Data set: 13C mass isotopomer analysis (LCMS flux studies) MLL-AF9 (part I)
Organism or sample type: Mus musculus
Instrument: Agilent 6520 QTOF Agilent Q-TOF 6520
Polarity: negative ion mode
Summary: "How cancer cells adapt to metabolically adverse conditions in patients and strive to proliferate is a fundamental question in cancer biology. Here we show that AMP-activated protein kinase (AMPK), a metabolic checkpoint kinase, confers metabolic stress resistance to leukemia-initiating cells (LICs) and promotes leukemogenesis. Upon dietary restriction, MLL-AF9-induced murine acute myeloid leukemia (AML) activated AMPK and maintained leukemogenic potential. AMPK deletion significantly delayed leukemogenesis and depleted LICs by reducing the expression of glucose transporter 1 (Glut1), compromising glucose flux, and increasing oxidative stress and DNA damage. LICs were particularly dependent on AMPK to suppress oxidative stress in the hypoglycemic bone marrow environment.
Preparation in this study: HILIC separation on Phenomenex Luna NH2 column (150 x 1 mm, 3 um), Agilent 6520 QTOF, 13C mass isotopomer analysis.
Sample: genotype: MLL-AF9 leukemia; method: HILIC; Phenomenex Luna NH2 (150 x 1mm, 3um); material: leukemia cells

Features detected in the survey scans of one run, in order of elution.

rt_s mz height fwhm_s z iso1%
686 331.918 2.4e3 106 - -
686 762.534 1.2e3 29 - -
687 161.054 1.3e3 13 - -
688 285.097 1.7e3 60 - -
691 819.591 2.1e3 164 - -
691 328.756 1.7e3 15 - -
695 329.921 1.8e3 41 - -
695 792.570 1.4e3 122 - -
696 313.907 1.8e3 86 - -
698 191.066 3.2e3 10 - -
698 303.000 3.0e3 10 - -
698 171.005 1.6e3 6 - -
698 152.996 1.4e3 8 - -
699 292.890 2.2e3 66 - -
699 233.077 1.3e3 7 - -
700 636.220 2.2e3 38 - -
701 232.093 1.5e3 10 - -
701 788.535 1.5e3 54 - -
702 179.055 2.2e3 11 - -
702 465.154 2.0e3 38 - -
702 377.001 1.9e3 12 - -
702 298.029 1.7e3 11 - -
702 364.888 1.6e3 99 - -
703 210.994 1.3e3 12 - -
704 261.057 1.7e3 14 - -
704 177.036 1.5e3 13 - -
704 797.542 1.3e3 24 - -
705 669.457 3.8e3 14 1 52
705 219.060 1.6e3 9 - -
705 331.100 1.6e3 39 - -
706 852.506 1.4e3 87 1 64
708 332.915 3.6e3 134 - -
708 260.918 3.3e3 86 - -
708 311.910 1.8e3 61 - -
709 252.054 4.0e3 8 - -
710 818.588 3.5e3 176 - -
711 1066.324 2.8e3 17 - -
711 550.645 2.2e3 14 - -
712 655.441 2.1e3 14 1 39
712 1068.324 1.5e3 15 1 41
713 820.576 1.6e3 25 - -
714 551.645 1.8e3 18 2 50
715 309.100 3.6e3 10 - -
715 1067.326 1.7e3 12 - -
715 515.147 1.5e3 9 - -
716 411.126 1.2e3 6 - -
717 329.092 1.8e3 45 - -
718 270.797 1.7e3 16 - -
719 641.424 2.0e3 13 1 33
720 422.154 1.7e3 8 - -
721 328.059 3.0e3 10 - -
721 196.902 1.7e3 132 - -
722 331.102 1.4e3 7 - -
722 197.809 1.3e3 9 - -
722 145.059 1.3e3 14 - -
723 329.922 2.1e3 45 - -
724 266.801 1.6e3 16 - -
725 259.920 4.7e3 124 - -
725 276.931 3.5e3 125 - -
725 234.923 2.6e3 69 - -
727 214.913 2.0e3 140 - -
727 207.067 1.5e3 7 - -
729 198.953 2.2e3 156 - -
731 507.206 1.6e3 11 1 33
731 380.907 1.4e3 25 - -
732 452.166 4.1e3 10 1 28
732 788.536 1.4e3 39 - -
733 613.393 1.4e3 16 1 39
734 820.570 1.7e3 121 - -
737 324.093 2.6e3 9 - -
737 151.027 1.7e3 10 - -
738 233.923 3.2e3 93 - -
738 261.055 1.6e3 64 - -
739 288.909 2.9e3 64 - -
739 391.024 2.3e3 9 - -
739 469.003 1.7e3 10 - -
739 310.900 1.3e3 53 - -
740 311.910 2.2e3 56 - -
740 243.061 2.2e3 7 - -
740 282.065 1.7e3 10 - -
740 219.845 1.3e3 10 - -
741 234.922 2.8e3 42 - -
741 137.035 2.4e3 8 - -
741 599.379 1.6e3 13 1 35
742 329.094 1.9e3 15 - -
742 195.810 1.4e3 59 - -
744 136.936 2.5e3 79 - -
744 274.053 2.2e3 9 - -
744 585.363 2.0e3 18 - -
744 306.075 1.7e3 32 - -
744 271.158 1.3e3 9 - -
745 267.071 5.4e3 9 1 12
748 133.013 1.8e3 8 - -
748 89.024 1.3e3 9 - -
748 421.155 1.2e3 4 - -
749 113.024 2.6e3 8 - -
749 274.139 2.3e3 14 - -
749 131.035 1.8e3 8 - -
749 762.536 1.3e3 8 - -
751 134.893 1.9e3 136 - -
752 515.278 1.3e3 39 - -
753 347.089 1.4e3 13 - -
754 209.079 3.1e3 35 - -
754 96.020 1.7e3 9 - -
755 331.917 1.9e3 28 - -
756 465.154 1.7e3 7 1 42
756 380.903 1.3e3 12 - -
757 231.062 1.6e3 34 - -
759 192.957 2.7e3 114 - -
759 201.024 1.7e3 112 - -
759 503.271 1.2e3 24 - -
760 796.545 3.6e3 161 - -
760 174.105 3.6e3 40 1 17
760 529.169 1.9e3 25 - -
760 347.093 1.5e3 20 - -
760 330.080 1.5e3 84 - -
760 579.076 1.4e3 89 - -
760 389.120 1.3e3 35 - -
761 314.905 3.7e3 104 - -
761 214.911 1.9e3 12 - -
761 465.146 1.8e3 10 - -
761 617.237 1.3e3 54 - -
762 338.895 1.4e3 25 - -
763 146.866 4.8e3 103 - -
763 329.094 1.7e3 26 - -
763 797.549 1.5e3 64 - -
763 445.131 1.5e3 46 - -
764 472.245 1.3e3 24 - -
764 423.092 1.3e3 34 - -
765 557.329 1.5e3 12 1 45
766 159.844 2.2e3 53 - -
766 331.102 2.2e3 48 - -
766 470.253 1.8e3 41 - -
767 286.911 6.0e3 145 - -
767 327.030 2.8e3 52 - -
767 274.051 2.6e3 31 - -
767 161.841 2.3e3 48 - -
767 130.889 1.8e3 58 - -
767 372.133 1.4e3 47 - -
767 501.261 1.3e3 40 - -
768 128.894 1.7e3 36 - -
768 174.955 1.5e3 56 - -
768 235.178 1.3e3 11 - -
769 329.090 1.6e3 8 - -
769 356.993 1.5e3 70 - -
769 174.988 1.4e3 34 - -
770 144.869 4.5e3 91 - -
770 465.141 1.8e3 13 - -
770 335.900 1.7e3 56 - -
770 211.076 1.6e3 37 - -
770 503.268 1.4e3 14 1 48
771 210.931 5.3e3 68 - -
771 148.863 1.9e3 66 - -
771 209.933 1.6e3 49 - -
771 173.957 1.5e3 55 - -
771 954.373 1.4e3 11 1 57
772 487.279 1.6e3 47 - -
773 160.841 2.3e3 128 - -
773 195.034 1.4e3 11 - -
773 306.072 1.3e3 15 - -
773 126.903 1.3e3 40 - -
774 636.225 2.5e3 57 - -
774 126.905 1.4e3 12 - -
775 1049.085 1.7e3 6 2 113
775 561.185 1.3e3 12 1 59
776 213.967 1.4e3 9 - -
777 211.970 4.3e3 9 - -
777 154.011 3.7e3 8 - -
777 207.950 1.9e3 11 - -
778 71.013 5.5e3 8 - -
778 309.028 4.0e3 6 - -
778 331.010 2.5e3 4 - -
778 436.051 1.6e3 5 - -
779 805.985 4.2e3 4 - -
779 891.608 1.9e3 7 1 54
779 229.997 1.3e3 8 - -
781 317.034 3.8e3 6 - -
782 323.045 4.9e3 6 1 13
785 207.005 1.3e3 10 - -
786 225.986 5.4e3 16 - -
786 522.065 2.2e3 10 - -
786 375.020 1.4e3 8 - -
787 359.044 4.8e3 11 1 13
787 390.133 1.4e3 17 - -
788 188.001 2.0e3 15 - -
789 905.621 2.4e3 14 1 48
789 244.013 1.7e3 11 - -
790 221.969 2.5e3 15 - -
793 227.983 2.4e3 18 - -
795 277.928 1.5e3 11 - -
795 788.534 1.4e3 61 - -
797 134.893 2.6e3 82 - -
797 261.057 1.5e3 9 - -
798 399.051 2.4e3 53 - -
799 574.495 2.8e3 41 - -
799 576.495 1.4e3 35 - -
800 445.133 1.3e3 11 - -
800 401.048 1.3e3 17 - -
800 329.919 1.3e3 6 - -
801 274.052 3.2e3 14 - -
801 126.903 1.5e3 62 - -
801 515.282 1.4e3 8 - -
802 331.101 2.5e3 7 - -
802 637.217 2.2e3 53 - -
802 260.918 2.0e3 13 - -
802 195.810 1.9e3 107 - -
802 136.936 1.5e3 20 - -
802 431.175 1.4e3 25 - -
802 390.128 1.4e3 54 - -
802 285.094 1.2e3 12 - -
803 327.029 3.2e3 24 - -
803 283.262 2.3e3 46 - -
803 423.095 1.8e3 29 - -
803 444.233 1.6e3 13 - -
803 329.089 1.6e3 17 - -
803 128.897 1.3e3 17 - -
804 515.150 1.6e3 25 - -
805 698.077 3.5e3 10 1 28
805 331.105 2.6e3 12 - -
805 235.180 1.3e3 26 - -
806 260.022 2.9e3 11 - -
806 347.094 2.2e3 14 - -
806 328.041 1.7e3 11 - -
807 545.058 4.9e3 9 1 20
808 487.097 3.6e3 9 1 19
808 428.025 2.8e3 9 - -
808 376.119 2.3e3 10 - -
808 503.267 1.4e3 19 - -
808 304.063 1.4e3 41 - -
808 579.070 1.3e3 16 - -
810 248.044 1.5e3 27 - -
810 333.102 1.3e3 19 - -
811 249.032 5.4e3 49 - -
811 444.131 3.6e3 74 - -
811 274.051 3.1e3 55 - -
811 271.102 2.8e3 14 - -
811 255.230 2.5e3 8 - -
811 489.275 1.3e3 15 - -
812 1051.529 2.0e3 9 2 108
812 445.129 1.4e3 17 - -
812 316.063 1.2e3 59 - -
813 347.091 2.3e3 14 - -
813 918.330 1.3e3 10 1 40
814 367.242 2.5e3 61 - -
814 271.152 1.8e3 14 - -
815 522.110 1.9e3 58 - -
819 327.030 3.1e3 34 - -
819 423.092 1.9e3 51 - -
820 362.109 1.3e3 12 - -
821 128.896 2.3e3 6 - -
824 288.908 1.6e3 43 - -
826 317.093 1.6e3 14 - -
826 529.284 1.4e3 41 - -
826 248.041 1.4e3 11 - -
827 713.380 2.2e3 10 2 95
828 286.911 3.5e3 40 - -
828 192.957 2.1e3 48 - -
828 271.156 1.8e3 33 - -
829 694.892 4.1e3 10 2 78
829 405.155 2.7e3 174 1 39
829 515.148 1.2e3 11 - -
830 712.881 2.7e3 10 - -
831 444.234 1.3e3 22 - -
832 327.036 2.6e3 10 - -
832 214.913 2.0e3 42 - -
832 201.025 1.6e3 61 - -
832 337.898 1.3e3 29 - -
833 331.101 2.6e3 29 - -
833 253.048 2.6e3 7 - -
833 174.954 1.9e3 47 - -
833 147.011 1.3e3 37 - -
834 148.862 1.9e3 74 - -
834 372.134 1.3e3 71 - -
834 401.043 1.3e3 5 - -
835 210.932 4.6e3 44 - -
835 903.461 2.9e3 30 2 100
836 132.886 2.0e3 27 - -
836 380.904 1.9e3 39 1 30
836 270.939 1.7e3 35 - -
837 336.897 4.9e3 39 - -
837 128.893 4.1e3 26 - -
837 161.841 2.7e3 40 - -
837 330.081 1.9e3 69 - -
837 873.439 1.6e3 9 2 73
837 335.900 1.4e3 38 - -
838 502.253 1.4e3 34 - -
839 130.888 4.3e3 29 1 13
839 314.904 4.3e3 39 - -
839 198.953 2.3e3 37 - -
839 136.935 2.2e3 46 - -
840 234.921 2.5e3 37 - -
840 670.222 2.2e3 80 - -
840 311.910 2.0e3 42 - -
840 1086.028 1.9e3 24 2 117
840 904.464 1.7e3 31 2 58
840 276.048 1.5e3 74 - -
841 364.115 2.8e3 12 1 29
841 388.130 2.5e3 72 - -
841 326.033 1.8e3 73 - -
841 672.220 1.7e3 55 - -
841 472.245 1.7e3 54 - -
841 209.934 1.4e3 22 - -
842 154.946 5.3e3 46 - -
842 144.868 4.9e3 74 - -
842 159.844 3.0e3 38 - -
842 636.234 2.9e3 74 - -
842 515.281 1.9e3 58 - -
843 146.865 5.1e3 73 - -
843 329.920 2.8e3 28 - -
843 364.119 2.0e3 12 - -
843 465.141 1.9e3 12 - -
843 489.272 1.7e3 61 - -
843 486.249 1.5e3 38 - -
843 196.903 1.3e3 13 - -
844 429.056 4.1e3 8 - -
844 274.105 2.7e3 9 - -
844 331.103 2.6e3 26 - -
844 195.032 2.3e3 70 - -
844 1087.032 1.6e3 23 - -
845 259.920 5.3e3 43 - -
845 276.931 3.8e3 44 - -
845 329.093 2.0e3 51 - -
845 501.263 2.0e3 75 - -
845 132.883 1.9e3 7 - -
845 234.924 1.6e3 11 - -
845 488.268 1.2e3 31 - -
846 260.918 3.7e3 45 - -
846 174.988 1.5e3 36 - -
847 162.837 2.8e3 80 - -
847 470.254 2.5e3 64 1 33
847 313.908 2.3e3 39 - -
847 503.270 1.7e3 64 - -
847 466.142 1.2e3 16 - -
849 618.233 3.4e3 78 - -
849 635.230 2.7e3 20 - -
849 261.054 2.3e3 67 - -
849 399.049 2.1e3 18 - -
849 329.090 1.9e3 17 - -
849 317.097 1.7e3 39 - -
849 431.170 1.4e3 14 - -
849 422.109 1.2e3 24 - -
850 487.279 3.4e3 67 - -
850 347.093 2.3e3 49 - -
851 225.087 1.7e3 8 - -
851 445.221 1.7e3 11 - -
851 517.267 1.6e3 73 - -
851 621.329 1.5e3 9 1 30
852 518.977 2.0e3 7 - -
853 503.005 2.0e3 10 - -
853 363.040 1.5e3 7 - -
853 513.292 1.3e3 21 - -
854 171.075 3.9e3 17 - -
854 132.030 2.4e3 12 - -
854 347.087 1.6e3 7 - -
854 628.117 1.5e3 7 - -
854 211.070 1.3e3 6 - -
854 126.902 1.3e3 17 - -
855 472.181 2.4e3 6 - -
855 283.263 2.2e3 84 - -
856 259.918 2.6e3 24 - -
856 124.005 2.1e3 8 - -
857 389.119 1.5e3 11 - -
858 174.990 1.5e3 31 - -
859 171.006 3.0e3 7 - -
859 246.021 2.4e3 17 - -
860 78.958 4.1e3 15 - -
860 122.984 2.0e3 16 - -
860 148.860 1.5e3 14 - -
860 228.061 1.3e3 6 - -
861 160.841 2.9e3 80 - -
861 672.229 1.4e3 13 - -
861 329.926 1.4e3 17 - -
862 169.045 3.5e3 19 - -
862 644.315 3.2e3 8 2 87
862 371.242 2.5e3 8 - -
863 470.260 2.4e3 8 - -
863 296.015 1.5e3 11 - -
863 630.296 1.5e3 4 2 84
863 390.125 1.3e3 17 - -
863 472.248 1.3e3 8 - -
864 469.285 2.9e3 11 - -
864 399.051 2.0e3 12 - -
865 357.224 1.8e3 6 - -
865 762.845 1.5e3 8 2 101
865 136.890 1.5e3 10 - -
865 459.247 1.4e3 9 - -
866 467.276 5.6e3 11 1 30
866 343.211 4.6e3 7 - -
866 409.234 4.4e3 8 1 30
866 545.268 1.7e3 8 - -
866 367.241 1.2e3 36 - -
866 623.337 1.2e3 8 - -
867 727.279 2.8e3 8 1 64
867 930.408 1.8e3 6 1 37
867 320.090 1.4e3 4 - -
867 707.328 1.3e3 10 2 63
867 677.328 1.2e3 7 2 83
868 417.209 3.0e3 6 - -
868 437.265 2.0e3 11 1 37
868 511.126 1.9e3 14 - -
